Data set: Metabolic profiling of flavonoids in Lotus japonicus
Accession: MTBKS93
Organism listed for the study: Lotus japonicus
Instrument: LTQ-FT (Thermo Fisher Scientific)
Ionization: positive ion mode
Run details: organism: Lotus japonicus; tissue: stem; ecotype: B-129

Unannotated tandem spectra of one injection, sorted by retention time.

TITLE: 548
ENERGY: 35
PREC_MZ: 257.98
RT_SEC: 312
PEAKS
214.82 = 4%
215.84 = 6%
216.91 = 5%
239.77 = 100%

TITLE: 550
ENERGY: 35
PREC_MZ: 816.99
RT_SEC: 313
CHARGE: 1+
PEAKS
241.90 = 10%
243.90 = 6%
343.88 = 16%
345.93 = 19%
347.93 = 9%
437.89 = 59%
438.87 = 14%
439.86 = 100%
440.87 = 24%
441.91 = 64%
442.77 = 6%
442.99 = 4%
443.78 = 5%
443.99 = 4%
457.28 = 7%
457.53 = 8%
459.19 = 4%
531.86 = 7%
532.77 = 4%
533.85 = 17%
534.89 = 7%
535.73 = 9%
535.91 = 10%
618.97 = 9%
621.05 = 4%
702.50 = 13%
703.49 = 5%
704.64 = 5%

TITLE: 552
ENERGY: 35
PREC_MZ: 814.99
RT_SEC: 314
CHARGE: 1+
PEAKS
241.74 = 8%
241.97 = 12%
243.95 = 8%
341.95 = 9%
343.90 = 20%
345.95 = 25%
347.73 = 4%
348.00 = 4%
437.90 = 78%
438.92 = 13%
439.90 = 100%
440.56 = 3%
440.92 = 15%
441.86 = 25%
455.31 = 3%
455.63 = 5%
456.91 = 3%
457.15 = 5%
457.44 = 5%
457.73 = 4%
459.60 = 3%
531.84 = 8%
533.86 = 14%
535.83 = 5%
617.00 = 9%
618.96 = 9%
702.64 = 11%

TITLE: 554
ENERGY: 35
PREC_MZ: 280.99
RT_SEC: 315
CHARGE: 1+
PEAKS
239.78 = 100%
240.79 = 4%
257.37 = 4%
257.66 = 4%

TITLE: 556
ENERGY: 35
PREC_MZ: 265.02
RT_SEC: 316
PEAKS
223.82 = 100%
224.83 = 23%
241.64 = 13%
242.58 = 3%

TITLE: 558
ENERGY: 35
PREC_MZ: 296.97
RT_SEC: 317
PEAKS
238.91 = 3%
239.09 = 4%
251.00 = 5%
254.87 = 36%
255.65 = 100%
273.41 = 4%
275.31 = 4%

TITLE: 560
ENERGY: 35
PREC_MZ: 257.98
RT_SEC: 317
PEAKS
214.93 = 5%
215.91 = 8%
216.82 = 5%
239.68 = 100%

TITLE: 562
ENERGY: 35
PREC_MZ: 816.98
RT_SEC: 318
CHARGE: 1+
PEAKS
241.99 = 8%
243.83 = 4%
244.00 = 4%
343.75 = 7%
343.94 = 7%
345.93 = 19%
347.67 = 4%
347.89 = 5%
437.91 = 41%
438.73 = 8%
438.94 = 7%
439.91 = 100%
440.97 = 24%
441.86 = 47%
442.91 = 10%
443.85 = 6%
457.16 = 6%
457.36 = 4%
457.60 = 6%
459.50 = 7%
531.87 = 7%
533.91 = 16%
535.91 = 7%
618.92 = 7%
619.11 = 7%
620.99 = 4%
702.53 = 8%
770.09 = 4%

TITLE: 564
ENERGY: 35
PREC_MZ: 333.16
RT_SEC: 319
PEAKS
229.09 = 4%
287.01 = 100%
288.08 = 14%
304.69 = 8%
311.26 = 4%
312.55 = 5%

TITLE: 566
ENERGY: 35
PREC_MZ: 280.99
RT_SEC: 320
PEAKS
238.88 = 3%
239.77 = 100%
240.81 = 4%
257.55 = 3%

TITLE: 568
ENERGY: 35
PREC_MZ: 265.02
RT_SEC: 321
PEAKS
222.82 = 5%
223.81 = 100%
224.82 = 19%
241.70 = 12%
242.74 = 4%

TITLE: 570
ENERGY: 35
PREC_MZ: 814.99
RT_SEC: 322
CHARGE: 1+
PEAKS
241.96 = 11%
244.00 = 4%
341.97 = 5%
343.94 = 15%
344.87 = 3%
345.92 = 16%
437.96 = 83%
438.95 = 15%
439.92 = 100%
440.92 = 9%
441.90 = 19%
455.57 = 5%
457.05 = 3%
457.49 = 5%
531.86 = 12%
533.08 = 4%
533.91 = 16%
535.91 = 4%
616.99 = 6%
619.00 = 8%

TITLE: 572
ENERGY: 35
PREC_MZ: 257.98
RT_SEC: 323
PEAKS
198.88 = 3%
214.87 = 5%
215.90 = 10%
216.89 = 10%
238.38 = 4%
238.90 = 3%
239.78 = 100%

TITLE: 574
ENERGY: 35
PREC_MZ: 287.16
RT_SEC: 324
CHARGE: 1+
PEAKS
184.87 = 36%
185.26 = 18%
186.83 = 17%
228.83 = 28%
229.05 = 44%
240.00 = 29%
240.89 = 43%
241.90 = 40%
243.90 = 76%
244.86 = 46%
245.83 = 21%
246.92 = 21%
258.76 = 30%
262.72 = 19%
264.26 = 25%
264.86 = 58%
265.31 = 100%
265.80 = 36%
266.13 = 85%
266.66 = 75%
266.80 = 77%
267.26 = 21%
267.88 = 28%
268.73 = 26%
269.00 = 67%
272.95 = 71%
273.46 = 51%
274.21 = 21%

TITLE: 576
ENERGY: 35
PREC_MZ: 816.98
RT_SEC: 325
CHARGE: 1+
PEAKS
343.91 = 15%
345.88 = 13%
347.82 = 6%
437.85 = 40%
438.82 = 10%
439.83 = 100%
440.86 = 15%
441.86 = 35%
455.36 = 4%
455.66 = 4%
457.38 = 4%
457.68 = 7%
531.82 = 7%
533.89 = 9%
535.86 = 7%
718.80 = 5%
769.54 = 9%
769.82 = 5%
770.00 = 7%
770.45 = 13%
770.76 = 13%
771.75 = 5%
792.06 = 4%
792.95 = 5%
793.27 = 5%
793.61 = 5%
794.07 = 7%
797.85 = 4%

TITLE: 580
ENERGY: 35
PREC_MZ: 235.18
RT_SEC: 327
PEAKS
85.91 = 100%
86.92 = 5%

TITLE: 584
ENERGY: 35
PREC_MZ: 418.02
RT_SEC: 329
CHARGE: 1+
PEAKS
279.05 = 3%
333.88 = 10%
334.76 = 4%
345.95 = 38%
346.93 = 5%
370.71 = 35%
372.59 = 6%
372.78 = 11%
389.95 = 3%
398.65 = 4%
399.90 = 100%
400.92 = 14%

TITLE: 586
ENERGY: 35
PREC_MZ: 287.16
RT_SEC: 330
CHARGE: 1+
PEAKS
122.77 = 7%
123.86 = 6%
141.04 = 10%
167.68 = 5%
168.05 = 19%
185.00 = 100%
185.91 = 16%
186.09 = 17%
194.13 = 3%
195.89 = 12%
197.12 = 5%
212.78 = 18%
213.90 = 3%
221.83 = 4%
239.99 = 11%
241.19 = 10%
241.73 = 7%
241.91 = 9%
257.91 = 3%
258.17 = 6%
258.93 = 6%
268.00 = 28%
268.62 = 6%
269.00 = 11%
276.51 = 4%

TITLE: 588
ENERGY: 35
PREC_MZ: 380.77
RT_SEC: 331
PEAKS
212.73 = 8%
296.64 = 51%
310.95 = 3%
311.95 = 12%
334.73 = 26%
362.01 = 100%
362.98 = 15%
363.97 = 12%

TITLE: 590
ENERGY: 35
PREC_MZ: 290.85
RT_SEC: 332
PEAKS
122.82 = 3%
206.77 = 100%
207.77 = 3%

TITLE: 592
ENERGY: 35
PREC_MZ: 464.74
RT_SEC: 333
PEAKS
380.63 = 20%
418.60 = 100%

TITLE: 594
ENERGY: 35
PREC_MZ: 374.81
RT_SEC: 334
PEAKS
212.77 = 5%
254.78 = 3%
290.72 = 100%
307.86 = 25%
314.77 = 5%
328.56 = 3%

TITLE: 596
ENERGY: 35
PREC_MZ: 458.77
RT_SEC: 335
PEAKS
206.81 = 12%
290.70 = 100%
374.44 = 23%
374.75 = 22%
386.73 = 5%
398.72 = 6%
412.58 = 20%
422.68 = 4%

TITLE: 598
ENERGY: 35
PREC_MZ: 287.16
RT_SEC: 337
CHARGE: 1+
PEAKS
212.77 = 100%
214.79 = 7%
268.67 = 6%

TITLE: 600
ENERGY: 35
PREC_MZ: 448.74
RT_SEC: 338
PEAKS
206.86 = 7%
280.73 = 100%
290.73 = 71%
364.52 = 46%
402.59 = 49%

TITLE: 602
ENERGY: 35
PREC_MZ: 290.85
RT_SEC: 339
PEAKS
206.74 = 100%

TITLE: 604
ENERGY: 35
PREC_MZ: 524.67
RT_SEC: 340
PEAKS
356.57 = 5%
438.51 = 14%
439.51 = 4%
440.43 = 100%
441.42 = 3%
478.45 = 3%

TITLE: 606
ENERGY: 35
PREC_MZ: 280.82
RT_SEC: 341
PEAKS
112.78 = 100%
122.87 = 5%
196.73 = 73%
206.72 = 3%

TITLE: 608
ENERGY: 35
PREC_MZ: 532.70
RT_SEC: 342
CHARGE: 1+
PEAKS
280.68 = 4%
364.45 = 5%
448.43 = 100%
449.24 = 4%
449.49 = 4%

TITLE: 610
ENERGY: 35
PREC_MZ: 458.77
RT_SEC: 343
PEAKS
206.82 = 12%
290.68 = 100%
374.49 = 26%

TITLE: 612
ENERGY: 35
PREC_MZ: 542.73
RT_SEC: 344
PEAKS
290.69 = 8%
374.55 = 5%
458.46 = 100%
459.45 = 6%

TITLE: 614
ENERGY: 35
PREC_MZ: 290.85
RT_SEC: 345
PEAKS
206.73 = 100%

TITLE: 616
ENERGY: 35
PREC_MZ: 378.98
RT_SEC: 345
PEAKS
208.91 = 100%
209.88 = 5%
247.83 = 5%
294.84 = 3%
309.91 = 3%

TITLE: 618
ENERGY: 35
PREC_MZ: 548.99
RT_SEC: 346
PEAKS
208.89 = 8%
378.86 = 100%
379.88 = 10%

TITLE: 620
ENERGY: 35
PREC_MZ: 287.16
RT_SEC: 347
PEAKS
136.76 = 8%
155.99 = 4%
172.04 = 4%
185.32 = 9%
188.68 = 5%
206.81 = 15%
209.67 = 4%
209.83 = 4%
210.73 = 9%
211.12 = 5%
212.82 = 6%
214.12 = 6%
214.68 = 5%
214.91 = 11%
222.05 = 7%
228.03 = 4%
240.03 = 4%
241.81 = 12%
243.78 = 5%
247.89 = 10%
248.05 = 7%
250.65 = 15%
250.93 = 46%
251.23 = 15%
252.04 = 13%
268.91 = 100%
269.86 = 9%
270.02 = 15%

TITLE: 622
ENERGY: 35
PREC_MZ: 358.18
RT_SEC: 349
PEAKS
183.99 = 100%
184.96 = 5%
221.95 = 5%

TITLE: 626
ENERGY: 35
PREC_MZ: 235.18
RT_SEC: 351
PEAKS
85.95 = 100%
86.96 = 7%

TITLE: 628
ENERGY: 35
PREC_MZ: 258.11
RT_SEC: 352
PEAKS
103.94 = 100%
104.87 = 5%

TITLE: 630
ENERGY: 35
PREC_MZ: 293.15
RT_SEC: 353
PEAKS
129.95 = 4%
147.00 = 100%

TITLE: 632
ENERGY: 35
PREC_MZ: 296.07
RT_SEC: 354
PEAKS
103.96 = 100%
105.04 = 5%
207.00 = 11%
236.86 = 63%
237.83 = 3%
276.89 = 7%

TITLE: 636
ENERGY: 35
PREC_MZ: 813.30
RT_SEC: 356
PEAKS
665.80 = 12%
666.05 = 7%
666.33 = 10%
666.71 = 17%
679.74 = 8%
680.25 = 18%
680.73 = 54%
681.08 = 17%
681.30 = 10%
681.86 = 6%
713.63 = 7%
714.65 = 8%
714.84 = 7%
722.82 = 6%
723.23 = 14%
728.37 = 5%
736.35 = 15%
736.80 = 32%
737.28 = 100%
737.75 = 43%
788.72 = 17%
789.20 = 15%
789.53 = 6%
793.69 = 6%
794.19 = 8%
794.40 = 7%
802.24 = 15%
802.83 = 56%

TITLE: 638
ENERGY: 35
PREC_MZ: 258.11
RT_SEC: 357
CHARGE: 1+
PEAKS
103.96 = 100%
104.99 = 6%

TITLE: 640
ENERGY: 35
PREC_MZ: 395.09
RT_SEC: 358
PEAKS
129.92 = 21%
146.92 = 67%
147.98 = 44%
204.13 = 14%
218.93 = 40%
232.96 = 10%
246.96 = 100%
247.89 = 14%
258.91 = 17%
266.07 = 76%
289.21 = 12%
289.97 = 13%
295.86 = 10%
296.82 = 20%
296.99 = 14%
298.04 = 8%
303.95 = 19%
304.57 = 26%
304.91 = 35%
310.30 = 12%
357.88 = 10%
358.51 = 10%
358.81 = 19%
359.77 = 15%
375.82 = 14%
376.06 = 14%
377.01 = 100%
377.95 = 33%

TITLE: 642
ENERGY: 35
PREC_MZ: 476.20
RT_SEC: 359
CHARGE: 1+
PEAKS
148.05 = 8%
162.86 = 7%
194.81 = 6%
266.99 = 7%
306.87 = 4%
314.91 = 6%
324.72 = 12%
324.90 = 9%
341.94 = 4%
342.54 = 5%
342.77 = 5%
350.87 = 8%
354.77 = 4%
356.68 = 7%
377.03 = 9%
377.84 = 11%
378.08 = 12%
386.89 = 5%
420.67 = 7%
420.88 = 11%
422.81 = 5%
438.81 = 100%
439.79 = 24%
440.26 = 11%
440.79 = 18%
456.91 = 96%
457.99 = 36%
458.99 = 19%

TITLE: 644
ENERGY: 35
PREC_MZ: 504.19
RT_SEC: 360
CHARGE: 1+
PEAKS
147.98 = 100%
292.81 = 4%
356.90 = 8%
367.07 = 3%
405.00 = 3%
486.90 = 5%

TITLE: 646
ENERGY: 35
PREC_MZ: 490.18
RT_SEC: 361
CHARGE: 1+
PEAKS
147.93 = 100%
452.91 = 3%
470.89 = 6%
471.26 = 3%

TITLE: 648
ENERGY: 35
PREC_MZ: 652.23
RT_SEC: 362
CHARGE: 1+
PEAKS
235.03 = 12%
294.74 = 11%
294.91 = 12%
306.97 = 14%
324.74 = 100%
325.63 = 13%
338.85 = 12%
423.91 = 14%
441.84 = 18%
442.91 = 12%
473.05 = 10%
486.46 = 32%
486.77 = 40%
487.09 = 22%
504.58 = 18%
504.91 = 57%
514.82 = 10%
552.80 = 31%
553.08 = 13%
553.73 = 33%
554.57 = 23%
554.77 = 44%
604.03 = 11%
632.74 = 13%
632.91 = 14%
633.88 = 28%
634.42 = 12%
634.95 = 10%

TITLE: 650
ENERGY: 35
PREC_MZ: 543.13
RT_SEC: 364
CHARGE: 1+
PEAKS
308.75 = 11%
331.51 = 9%
347.04 = 39%
348.04 = 19%
363.02 = 89%
363.93 = 16%
380.11 = 15%
380.56 = 20%
380.98 = 100%
382.04 = 14%
382.18 = 13%
394.74 = 17%
395.04 = 8%
395.64 = 29%
395.94 = 80%
396.74 = 23%
396.95 = 22%
405.33 = 8%
423.97 = 22%
427.34 = 8%
443.85 = 12%
444.91 = 33%
506.86 = 17%
523.75 = 15%
524.07 = 34%
524.91 = 20%
525.98 = 15%
526.17 = 10%

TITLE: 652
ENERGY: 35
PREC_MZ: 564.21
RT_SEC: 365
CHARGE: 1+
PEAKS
221.04 = 6%
254.94 = 100%
415.92 = 3%
416.76 = 44%

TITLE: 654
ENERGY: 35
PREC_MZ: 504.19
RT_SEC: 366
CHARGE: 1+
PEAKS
147.90 = 100%

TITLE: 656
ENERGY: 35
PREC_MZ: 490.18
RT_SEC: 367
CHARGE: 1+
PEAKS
147.96 = 100%
